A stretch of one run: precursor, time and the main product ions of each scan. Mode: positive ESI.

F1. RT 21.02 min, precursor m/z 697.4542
119.082 : 6; 145.103 : 14; 159.113 : 34; 160.121 : 6; 173.136 : 4; 183.123 : 6; 185.138 : 5; 187.197 : 4; 209.157 : 4; 219.171 : 6; 255.205 : 5; 265.197 : 13; 283.203 : 19; 284.222 : 4; 299.199 : 8; 301.216 : 100; 302.216 : 21; 313.222 : 8; 319.231 : 9; 354.326 : 5; 584.428 : 4; 601.416 : 9; 602.423 : 4; 661.433 : 8

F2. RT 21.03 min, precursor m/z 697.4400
105.076 : 4; 119.090 : 4; 121.139 : 4; 145.099 : 10; 159.117 : 19; 161.129 : 5; 173.138 : 7; 185.132 : 5; 255.208 : 3; 265.191 : 5; 281.231 : 3; 283.208 : 19; 284.202 : 4; 287.212 : 4; 299.200 : 14; 301.214 : 100; 302.215 : 14; 303.214 : 5; 305.197 : 4; 314.238 : 4; 319.236 : 5; 322.218 : 3; 504.533 : 4; 565.409 : 5; 601.430 : 12; 602.455 : 6; 661.424 : 5; 662.448 : 5

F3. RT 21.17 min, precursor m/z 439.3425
83.049 : 100; 95.089 : 18; 99.081 : 12; 107.084 : 26; 109.101 : 13; 121.101 : 40; 123.117 : 23; 124.118 : 8; 133.102 : 9; 135.115 : 55; 136.118 : 13; 147.116 : 7; 149.095 : 6; 149.133 : 7; 159.110 : 8; 161.130 : 7; 163.144 : 12; 177.148 : 7; 187.145 : 9; 189.162 : 17; 203.135 : 7; 203.172 : 6; 205.156 : 27; 215.179 : 8; 219.172 : 15; 227.178 : 9; 231.175 : 9; 233.193 : 7; 277.316 : 5; 323.274 : 11; 330.282 : 6; 339.258 : 8; 341.284 : 63; 342.285 : 22; 383.348 : 6; 421.363 : 6

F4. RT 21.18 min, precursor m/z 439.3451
83.048 : 100; 84.051 : 9; 93.069 : 9; 95.085 : 28; 107.080 : 6; 109.104 : 19; 119.085 : 8; 121.100 : 36; 122.104 : 6; 123.115 : 15; 133.099 : 6; 135.074 : 6; 135.117 : 69; 136.125 : 5; 137.133 : 10; 145.109 : 9; 147.112 : 6; 149.128 : 9; 175.150 : 8; 187.149 : 12; 189.165 : 10; 201.160 : 8; 203.140 : 6; 203.179 : 12; 205.157 : 20; 217.185 : 6; 219.174 : 10; 231.181 : 10; 232.175 : 8; 233.189 : 8; 255.207 : 6; 339.271 : 7; 341.284 : 39; 342.284 : 27; 383.304 : 5; 421.369 : 5

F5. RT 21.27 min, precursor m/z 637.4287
131.080 : 11; 145.101 : 15; 152.085 : 6; 159.127 : 11; 173.131 : 8; 177.083 : 7; 179.128 : 9; 191.105 : 36; 192.105 : 7; 201.141 : 5; 205.120 : 8; 229.127 : 5; 255.209 : 7; 265.191 : 6; 265.226 : 5; 271.200 : 8; 282.194 : 6; 283.203 : 21; 283.243 : 12; 284.213 : 6; 285.218 : 8; 287.196 : 6; 289.217 : 7; 299.198 : 20; 300.204 : 9; 301.212 : 100; 302.218 : 22; 303.226 : 18; 315.213 : 8; 317.198 : 9; 319.226 : 14; 601.434 : 10; 602.411 : 11; 602.472 : 7; 603.450 : 7; 619.436 : 7

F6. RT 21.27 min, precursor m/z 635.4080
109.103 : 8; 113.103 : 5; 137.057 : 4; 145.098 : 8; 159.112 : 7; 161.128 : 5; 165.088 : 4; 169.097 : 5; 189.093 : 7; 191.105 : 28; 192.106 : 5; 203.109 : 4; 210.164 : 4; 217.137 : 4; 229.128 : 4; 245.146 : 6; 253.235 : 4; 255.216 : 4; 265.196 : 5; 271.203 : 7; 283.206 : 10; 284.210 : 4; 287.225 : 6; 289.215 : 24; 290.218 : 5; 297.186 : 4; 299.202 : 23; 300.209 : 7; 301.217 : 100; 302.219 : 17; 303.223 : 4; 317.207 : 5; 319.220 : 8; 601.430 : 9; 601.485 : 9; 602.411 : 7

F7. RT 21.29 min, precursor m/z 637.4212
109.101 : 5; 119.082 : 5; 135.116 : 7; 141.092 : 4; 145.100 : 7; 159.115 : 15; 160.126 : 5; 177.091 : 7; 185.163 : 4; 191.107 : 29; 192.116 : 8; 205.120 : 4; 213.126 : 4; 217.124 : 6; 229.124 : 4; 229.165 : 5; 245.153 : 10; 255.207 : 5; 265.192 : 5; 269.220 : 4; 271.205 : 6; 281.189 : 5; 281.248 : 4; 283.200 : 12; 283.245 : 5; 285.215 : 5; 287.231 : 5; 289.224 : 10; 299.195 : 14; 300.205 : 9; 301.215 : 100; 302.218 : 22; 303.227 : 8; 317.220 : 4; 601.420 : 8; 602.416 : 7

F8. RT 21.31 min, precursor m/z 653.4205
83.079 : 4; 119.085 : 7; 145.103 : 10; 157.134 : 4; 159.112 : 22; 173.130 : 11; 175.117 : 5; 185.131 : 5; 219.132 : 6; 227.134 : 4; 233.148 : 5; 243.174 : 6; 245.228 : 4; 246.149 : 4; 253.198 : 4; 259.203 : 4; 265.215 : 7; 271.200 : 21; 273.217 : 5; 281.208 : 8; 283.203 : 16; 285.215 : 7; 289.215 : 34; 290.222 : 9; 299.198 : 19; 301.215 : 100; 302.214 : 13; 303.217 : 11; 317.211 : 5; 318.279 : 4; 321.263 : 5; 335.215 : 7; 497.404 : 4; 601.440 : 5; 616.438 : 4; 617.441 : 4

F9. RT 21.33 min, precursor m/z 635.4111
95.085 : 10; 109.102 : 10; 119.082 : 13; 145.102 : 11; 159.121 : 12; 160.120 : 6; 161.128 : 7; 173.143 : 11; 177.088 : 12; 183.138 : 8; 185.142 : 6; 191.105 : 40; 192.108 : 7; 201.126 : 6; 219.140 : 9; 229.146 : 7; 243.199 : 6; 265.192 : 7; 266.198 : 7; 271.205 : 14; 281.189 : 7; 283.203 : 13; 287.239 : 9; 289.212 : 36; 290.218 : 7; 295.209 : 6; 297.168 : 6; 299.203 : 28; 301.213 : 100; 301.355 : 7; 302.224 : 10; 315.194 : 10; 383.304 : 6; 601.436 : 11; 602.439 : 10; 619.507 : 6

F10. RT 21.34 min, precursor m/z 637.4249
109.095 : 6; 119.084 : 10; 121.102 : 8; 145.095 : 15; 146.100 : 6; 159.115 : 26; 160.116 : 10; 161.130 : 5; 175.109 : 6; 177.091 : 10; 187.147 : 6; 191.109 : 30; 192.105 : 9; 199.143 : 8; 203.138 : 5; 229.118 : 5; 243.140 : 6; 265.195 : 7; 267.211 : 7; 269.219 : 7; 271.204 : 7; 281.193 : 21; 282.192 : 9; 283.199 : 17; 285.225 : 7; 287.225 : 8; 289.217 : 9; 299.200 : 25; 301.214 : 100; 302.215 : 26; 303.233 : 10; 314.186 : 5; 315.216 : 6; 317.226 : 6; 600.522 : 6; 601.423 : 16

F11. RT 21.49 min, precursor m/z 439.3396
81.071 : 7; 83.048 : 100; 95.086 : 24; 99.083 : 7; 107.084 : 9; 109.100 : 9; 119.088 : 6; 121.101 : 29; 122.102 : 5; 123.116 : 18; 124.116 : 6; 133.100 : 6; 135.115 : 73; 136.120 : 9; 147.114 : 8; 149.130 : 5; 161.131 : 7; 163.147 : 9; 165.125 : 6; 173.132 : 6; 177.165 : 12; 189.161 : 15; 201.159 : 7; 203.137 : 7; 203.183 : 12; 205.161 : 15; 217.157 : 5; 217.182 : 6; 219.171 : 14; 231.173 : 16; 233.189 : 10; 298.277 : 5; 341.280 : 46; 342.284 : 12; 421.345 : 11; 423.366 : 5

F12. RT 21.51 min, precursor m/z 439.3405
83.048 : 100; 84.052 : 5; 95.084 : 34; 99.078 : 7; 107.086 : 12; 109.099 : 12; 119.085 : 6; 121.101 : 29; 123.119 : 17; 127.109 : 6; 133.105 : 5; 135.116 : 89; 137.133 : 7; 149.130 : 10; 161.131 : 6; 163.112 : 6; 163.147 : 10; 173.128 : 5; 177.161 : 15; 189.163 : 13; 191.174 : 8; 201.164 : 10; 203.139 : 7; 203.173 : 13; 205.158 : 19; 206.164 : 5; 207.175 : 5; 217.188 : 6; 219.173 : 22; 227.187 : 5; 231.172 : 7; 233.194 : 6; 257.214 : 6; 323.270 : 5; 341.281 : 61; 342.287 : 16

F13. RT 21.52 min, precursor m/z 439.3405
83.048 : 100; 84.050 : 7; 95.086 : 18; 107.085 : 8; 109.100 : 12; 119.084 : 6; 121.099 : 35; 123.115 : 15; 133.104 : 8; 135.115 : 70; 136.119 : 5; 137.095 : 4; 137.131 : 6; 149.129 : 9; 161.131 : 8; 163.151 : 6; 173.130 : 5; 177.161 : 12; 187.146 : 7; 189.161 : 8; 191.179 : 5; 201.162 : 12; 203.182 : 7; 205.158 : 25; 207.172 : 7; 215.174 : 7; 219.173 : 16; 231.173 : 6; 233.186 : 5; 245.188 : 4; 323.271 : 6; 341.284 : 42; 342.285 : 11; 342.328 : 6; 421.344 : 5; 423.350 : 7

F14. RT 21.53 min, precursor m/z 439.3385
81.066 : 9; 83.049 : 100; 84.052 : 10; 95.085 : 24; 99.079 : 8; 107.083 : 16; 109.101 : 23; 121.100 : 35; 123.116 : 21; 125.095 : 10; 133.101 : 8; 135.115 : 100; 137.131 : 7; 147.113 : 11; 149.127 : 6; 159.121 : 7; 161.133 : 9; 163.147 : 18; 177.127 : 12; 177.164 : 17; 187.143 : 7; 189.159 : 16; 201.160 : 11; 203.185 : 12; 205.161 : 23; 206.159 : 7; 215.175 : 9; 217.196 : 9; 219.175 : 17; 231.173 : 11; 233.187 : 10; 323.278 : 9; 341.285 : 62; 342.286 : 23; 421.339 : 7; 423.361 : 9

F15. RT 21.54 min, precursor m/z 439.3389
81.069 : 5; 83.049 : 100; 95.084 : 16; 107.084 : 6; 109.103 : 12; 119.085 : 7; 121.099 : 22; 123.118 : 13; 125.096 : 4; 133.099 : 8; 135.117 : 49; 136.122 : 8; 137.131 : 5; 149.133 : 8; 159.115 : 10; 161.132 : 9; 163.121 : 5; 163.148 : 13; 175.148 : 5; 177.161 : 17; 187.143 : 5; 189.167 : 9; 201.163 : 8; 203.174 : 12; 205.157 : 22; 207.175 : 8; 215.179 : 7; 217.194 : 5; 219.173 : 18; 231.166 : 8; 243.208 : 4; 323.266 : 9; 341.280 : 51; 342.279 : 10; 421.334 : 7; 423.358 : 12

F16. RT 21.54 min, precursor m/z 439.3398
83.048 : 100; 84.048 : 8; 93.070 : 8; 95.084 : 33; 107.086 : 8; 109.102 : 17; 119.084 : 7; 121.100 : 30; 122.103 : 7; 123.116 : 24; 127.109 : 8; 133.100 : 15; 135.116 : 69; 136.120 : 9; 137.136 : 6; 147.119 : 8; 149.128 : 10; 163.113 : 6; 163.146 : 17; 173.132 : 7; 175.146 : 7; 177.132 : 8; 177.163 : 20; 187.151 : 7; 189.167 : 10; 203.176 : 13; 205.157 : 27; 215.177 : 11; 217.258 : 6; 219.172 : 19; 231.172 : 7; 233.188 : 10; 323.272 : 8; 341.282 : 51; 342.282 : 12; 423.353 : 6

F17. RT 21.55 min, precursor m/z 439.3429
83.048 : 100; 84.052 : 9; 95.084 : 27; 107.086 : 19; 109.103 : 18; 121.101 : 39; 123.116 : 31; 124.116 : 7; 133.098 : 12; 135.117 : 76; 136.121 : 11; 137.131 : 10; 147.116 : 8; 149.132 : 11; 163.150 : 14; 175.147 : 18; 177.166 : 19; 187.141 : 8; 189.165 : 16; 191.173 : 10; 201.162 : 11; 203.177 : 13; 205.155 : 34; 207.177 : 9; 215.177 : 13; 217.198 : 7; 219.173 : 17; 231.176 : 11; 233.194 : 18; 245.196 : 10; 323.266 : 8; 323.318 : 7; 341.282 : 59; 342.288 : 26; 423.352 : 14; 439.348 : 40

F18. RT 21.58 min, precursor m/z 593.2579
241.166 : 10; 291.072 : 10; 299.188 : 10; 446.240 : 12; 460.233 : 10; 495.871 : 10; 506.287 : 11; 533.255 : 100; 533.391 : 10; 534.274 : 28; 535.341 : 12

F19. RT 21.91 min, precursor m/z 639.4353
121.125 : 7; 123.125 : 8; 135.118 : 5; 145.096 : 9; 147.118 : 5; 159.116 : 12; 173.133 : 10; 183.113 : 7; 185.130 : 6; 187.149 : 5; 189.162 : 5; 197.148 : 5; 199.146 : 6; 209.141 : 5; 213.163 : 9; 223.146 : 7; 265.190 : 9; 267.202 : 8; 268.204 : 5; 283.203 : 25; 284.198 : 5; 285.221 : 11; 287.224 : 5; 290.219 : 5; 299.198 : 11; 300.200 : 5; 301.214 : 100; 302.223 : 17; 303.231 : 53; 304.236 : 12; 313.256 : 5; 319.236 : 12; 421.287 : 6; 601.355 : 5; 603.441 : 14; 604.435 : 14

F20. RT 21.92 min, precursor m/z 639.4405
119.084 : 5; 143.103 : 3; 145.099 : 3; 159.116 : 8; 161.135 : 8; 173.132 : 4; 183.120 : 6; 185.129 : 4; 187.153 : 6; 189.150 : 5; 221.149 : 3; 227.142 : 7; 246.148 : 3; 255.206 : 7; 265.193 : 10; 267.201 : 11; 269.225 : 4; 271.245 : 3; 281.183 : 3; 283.206 : 16; 285.214 : 9; 289.208 : 5; 299.196 : 13; 300.207 : 5; 301.215 : 100; 302.219 : 21; 303.229 : 54; 304.230 : 11; 305.238 : 4; 306.237 : 3; 315.235 : 5; 319.214 : 5; 562.924 : 3; 585.431 : 4; 603.434 : 6; 604.443 : 5

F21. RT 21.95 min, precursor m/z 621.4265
81.070 : 5; 131.083 : 5; 141.096 : 7; 145.099 : 11; 159.120 : 13; 160.151 : 5; 161.128 : 6; 163.109 : 5; 177.158 : 5; 183.120 : 5; 185.139 : 6; 187.146 : 8; 199.149 : 6; 201.118 : 6; 225.162 : 5; 247.160 : 5; 255.209 : 6; 263.186 : 5; 281.187 : 26; 282.181 : 6; 283.202 : 23; 284.205 : 8; 285.220 : 11; 287.194 : 9; 299.200 : 27; 301.214 : 100; 301.328 : 4; 302.216 : 31; 303.228 : 53; 304.234 : 10; 317.202 : 5; 549.456 : 4; 601.434 : 5; 603.435 : 19; 604.448 : 9; 619.434 : 5

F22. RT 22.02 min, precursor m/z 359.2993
57.069 : 5; 67.055 : 16; 68.056 : 5; 69.069 : 23; 71.085 : 90; 72.086 : 9; 75.067 : 6; 81.069 : 41; 83.085 : 41; 85.068 : 9; 85.101 : 80; 95.085 : 100; 97.101 : 34; 99.118 : 18; 109.100 : 51; 110.102 : 7; 111.116 : 14; 113.130 : 9; 123.116 : 16; 124.124 : 6; 125.132 : 6; 127.146 : 5; 135.117 : 7; 137.136 : 7; 151.150 : 5; 249.250 : 5; 267.264 : 21; 267.309 : 14; 268.276 : 6; 285.282 : 6; 330.310 : 5; 341.298 : 21; 342.305 : 7

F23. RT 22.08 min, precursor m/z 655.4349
111.117 : 3; 145.100 : 5; 159.116 : 8; 184.119 : 3; 203.160 : 3; 265.192 : 3; 283.204 : 12; 284.207 : 5; 285.228 : 4; 301.214 : 100; 302.222 : 13; 303.238 : 4; 319.233 : 16; 320.219 : 4; 337.236 : 13

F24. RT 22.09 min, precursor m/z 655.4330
119.082 : 4; 145.104 : 4; 159.115 : 7; 160.112 : 4; 201.156 : 4; 203.150 : 3; 217.172 : 3; 237.185 : 3; 269.217 : 3; 273.221 : 5; 283.207 : 7; 298.201 : 3; 299.202 : 9; 300.199 : 3; 301.215 : 100; 302.216 : 31; 302.283 : 6; 303.233 : 5; 303.279 : 3; 319.229 : 19; 320.221 : 4; 337.235 : 33; 338.226 : 7; 601.403 : 3; 620.559 : 3

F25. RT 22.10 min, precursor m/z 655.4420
145.105 : 3; 159.114 : 5; 209.147 : 3; 273.216 : 5; 283.200 : 12; 299.197 : 5; 301.213 : 100; 302.215 : 21; 303.227 : 4; 319.226 : 26; 321.235 : 5; 337.230 : 22; 338.236 : 4; 363.263 : 4

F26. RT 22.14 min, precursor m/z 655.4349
119.081 : 5; 159.120 : 8; 160.116 : 3; 211.144 : 4; 255.206 : 8; 257.221 : 3; 266.194 : 3; 267.199 : 4; 273.210 : 4; 283.210 : 8; 284.235 : 6; 287.254 : 3; 289.209 : 3; 289.245 : 3; 300.244 : 3; 301.213 : 100; 302.216 : 25; 303.215 : 7; 317.211 : 6; 317.251 : 3; 319.224 : 23; 320.225 : 8; 337.233 : 20; 338.240 : 5; 338.290 : 3; 609.448 : 4

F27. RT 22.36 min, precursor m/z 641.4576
81.066 : 7; 95.087 : 7; 119.083 : 12; 145.098 : 15; 159.114 : 18; 173.135 : 9; 185.127 : 4; 199.142 : 4; 201.115 : 5; 208.132 : 4; 211.145 : 5; 219.134 : 4; 227.192 : 6; 245.149 : 4; 255.205 : 7; 265.193 : 9; 273.220 : 5; 273.277 : 7; 274.228 : 6; 283.203 : 21; 284.207 : 4; 287.235 : 7; 289.253 : 4; 291.228 : 5; 299.200 : 4; 301.214 : 100; 302.225 : 10; 303.227 : 7; 319.219 : 7; 320.228 : 4; 337.254 : 5; 393.248 : 5; 541.858 : 4; 606.524 : 5; 624.413 : 4

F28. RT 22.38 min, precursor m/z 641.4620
69.082 : 4; 81.075 : 5; 82.074 : 6; 87.083 : 5; 89.050 : 4; 95.104 : 5; 105.067 : 5; 109.098 : 5; 112.119 : 5; 123.119 : 7; 137.135 : 5; 145.101 : 10; 159.115 : 36; 161.128 : 5; 163.117 : 5; 169.102 : 5; 173.123 : 12; 173.175 : 6; 195.133 : 5; 209.155 : 9; 227.186 : 7; 245.150 : 7; 263.161 : 5; 265.260 : 5; 269.230 : 6; 273.225 : 6; 283.202 : 20; 284.187 : 5; 287.239 : 7; 301.218 : 100; 302.217 : 24; 303.218 : 9; 305.247 : 5; 319.221 : 6; 569.417 : 5; 587.392 : 5

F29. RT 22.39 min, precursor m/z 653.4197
133.098 : 8; 145.102 : 13; 146.134 : 5; 159.113 : 21; 161.128 : 5; 173.130 : 10; 183.114 : 4; 185.124 : 4; 191.099 : 4; 199.139 : 10; 227.138 : 4; 237.129 : 5; 245.156 : 6; 253.199 : 4; 255.204 : 7; 256.747 : 4; 263.168 : 6; 265.190 : 8; 271.205 : 13; 272.211 : 8; 273.234 : 4; 274.227 : 5; 283.204 : 42; 284.201 : 6; 284.238 : 7; 285.764 : 6; 289.212 : 41; 290.218 : 11; 291.224 : 9; 299.193 : 7; 301.215 : 100; 302.220 : 23; 303.221 : 6; 303.286 : 4; 317.212 : 7

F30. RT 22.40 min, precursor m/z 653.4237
81.079 : 3; 119.087 : 5; 143.102 : 3; 145.103 : 14; 146.101 : 3; 147.117 : 4; 159.116 : 31; 161.127 : 4; 173.131 : 8; 185.128 : 6; 207.125 : 4; 209.130 : 6; 213.148 : 4; 243.172 : 4; 245.155 : 5; 255.212 : 4; 255.252 : 4; 265.191 : 12; 266.192 : 3; 271.205 : 10; 273.217 : 5; 281.239 : 3; 283.207 : 21; 284.218 : 5; 289.212 : 31; 289.296 : 4; 290.210 : 9; 299.199 : 9; 301.217 : 100; 302.217 : 24; 303.233 : 4; 315.196 : 5; 317.206 : 9; 319.241 : 4

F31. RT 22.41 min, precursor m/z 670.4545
81.068 : 6; 97.106 : 5; 119.083 : 7; 145.105 : 11; 159.115 : 27; 160.121 : 4; 173.133 : 6; 187.155 : 5; 245.157 : 5; 253.218 : 4; 255.208 : 6; 263.163 : 5; 265.197 : 4; 271.215 : 6; 273.222 : 6; 283.203 : 24; 283.297 : 4; 284.209 : 5; 289.216 : 31; 290.219 : 10; 299.199 : 8; 301.216 : 100; 302.218 : 13; 315.227 : 8; 317.215 : 5; 320.223 : 5; 414.275 : 4; 602.457 : 4

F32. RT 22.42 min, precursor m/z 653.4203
119.082 : 10; 125.093 : 3; 131.087 : 4; 145.101 : 18; 146.114 : 4; 159.117 : 32; 160.120 : 5; 161.135 : 4; 173.128 : 5; 185.132 : 6; 195.133 : 3; 209.140 : 5; 243.171 : 4; 245.148 : 5; 255.212 : 5; 265.194 : 11; 266.207 : 3; 271.202 : 9; 273.220 : 4; 283.204 : 34; 284.208 : 4; 289.215 : 47; 290.217 : 13; 299.198 : 9; 300.202 : 4; 301.214 : 100; 302.220 : 28; 303.224 : 5; 317.206 : 7

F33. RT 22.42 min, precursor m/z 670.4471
105.082 : 4; 119.092 : 11; 125.113 : 4; 135.114 : 4; 145.100 : 25; 159.115 : 27; 173.131 : 6; 179.100 : 4; 183.119 : 4; 191.108 : 5; 229.172 : 5; 259.199 : 4; 265.196 : 15; 266.194 : 4; 271.201 : 5; 273.215 : 5; 283.211 : 23; 284.200 : 6; 289.218 : 37; 290.214 : 10; 299.201 : 6; 301.214 : 100; 302.223 : 17; 315.230 : 6; 335.232 : 5

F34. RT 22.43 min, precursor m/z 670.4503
119.087 : 4; 143.104 : 4; 145.101 : 11; 159.115 : 23; 187.144 : 4; 209.125 : 3; 219.159 : 3; 227.139 : 3; 246.274 : 3; 255.210 : 6; 265.186 : 7; 266.198 : 4; 271.200 : 5; 273.219 : 4; 283.207 : 32; 284.213 : 4; 289.214 : 48; 290.218 : 10; 299.196 : 4; 300.197 : 4; 301.213 : 100; 302.220 : 15; 303.223 : 3; 315.228 : 7; 317.223 : 6; 319.234 : 7; 328.256 : 5; 453.355 : 3

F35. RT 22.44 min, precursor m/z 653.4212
105.069 : 5; 109.095 : 4; 119.083 : 7; 145.101 : 11; 159.114 : 21; 173.131 : 7; 185.131 : 6; 199.149 : 4; 209.140 : 5; 255.203 : 3; 261.182 : 3; 265.192 : 9; 266.193 : 4; 271.206 : 11; 272.206 : 6; 273.223 : 6; 283.206 : 25; 284.218 : 5; 289.213 : 54; 290.225 : 10; 299.201 : 7; 300.198 : 4; 301.215 : 100; 302.218 : 17; 303.216 : 4; 317.210 : 8; 317.255 : 3; 319.221 : 5

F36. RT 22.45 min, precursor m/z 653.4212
105.067 : 5; 119.083 : 8; 145.099 : 17; 159.115 : 23; 160.118 : 4; 161.128 : 4; 187.149 : 4; 199.149 : 4; 245.148 : 3; 255.213 : 5; 265.189 : 9; 271.199 : 11; 273.212 : 7; 283.203 : 21; 284.205 : 6; 289.214 : 52; 290.228 : 6; 299.203 : 7; 301.216 : 100; 302.222 : 19; 302.275 : 4; 317.212 : 8

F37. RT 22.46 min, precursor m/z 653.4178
105.070 : 3; 119.088 : 7; 127.121 : 3; 145.102 : 16; 159.115 : 26; 160.155 : 3; 173.133 : 9; 174.128 : 3; 185.126 : 6; 187.144 : 3; 193.116 : 4; 199.148 : 5; 209.150 : 3; 245.168 : 3; 255.221 : 4; 265.194 : 12; 271.203 : 12; 272.208 : 5; 273.219 : 5; 283.204 : 28; 284.214 : 8; 289.216 : 48; 290.230 : 11; 299.195 : 8; 301.214 : 100; 301.313 : 4; 302.219 : 26; 303.227 : 6; 304.242 : 4; 317.211 : 8; 318.218 : 3; 319.238 : 4; 470.901 : 3

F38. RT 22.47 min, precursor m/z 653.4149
119.087 : 7; 145.102 : 9; 159.116 : 21; 161.130 : 5; 173.131 : 7; 185.133 : 4; 209.154 : 4; 255.207 : 3; 265.191 : 9; 271.210 : 8; 283.203 : 19; 284.219 : 4; 284.269 : 3; 289.213 : 36; 290.219 : 7; 299.208 : 6; 301.216 : 100; 302.221 : 22; 303.245 : 4; 317.209 : 9; 319.224 : 6; 335.210 : 3

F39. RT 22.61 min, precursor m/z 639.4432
105.070 : 7; 119.088 : 14; 145.101 : 13; 159.122 : 12; 161.130 : 12; 168.140 : 5; 173.133 : 7; 186.142 : 5; 187.148 : 6; 189.164 : 5; 199.143 : 5; 227.170 : 7; 228.147 : 7; 233.190 : 7; 247.163 : 5; 249.181 : 7; 255.202 : 7; 265.194 : 7; 265.237 : 11; 283.205 : 13; 284.209 : 8; 285.220 : 7; 291.192 : 6; 299.202 : 6; 301.216 : 100; 302.225 : 13; 303.232 : 43; 304.231 : 7; 319.243 : 5; 321.247 : 6; 337.267 : 6; 364.162 : 6; 498.326 : 5; 603.421 : 15; 604.472 : 8; 605.468 : 7

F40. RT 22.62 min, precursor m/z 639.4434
107.092 : 5; 111.114 : 5; 119.083 : 13; 120.090 : 5; 125.093 : 4; 145.102 : 11; 159.118 : 22; 161.129 : 4; 173.129 : 5; 187.184 : 5; 189.129 : 6; 199.153 : 7; 201.120 : 6; 255.211 : 7; 255.255 : 7; 263.197 : 5; 264.213 : 4; 265.193 : 4; 267.209 : 5; 283.203 : 18; 284.202 : 7; 285.220 : 13; 287.215 : 5; 289.214 : 4; 301.213 : 100; 302.221 : 25; 303.232 : 29; 304.228 : 4; 315.220 : 5; 319.219 : 5; 321.227 : 6; 353.267 : 5; 567.407 : 9; 587.409 : 5; 603.435 : 12; 603.532 : 5

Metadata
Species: Eremophila flabellata
Mass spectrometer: micrOTOF-Q II
Setting: eremean
Phylogenetic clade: h12
Material: leaf extract
Project: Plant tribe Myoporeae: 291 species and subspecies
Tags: Eremophila, Scrophulariaceae, Myoporeae, diterpenoid, serrulatane, viscidane
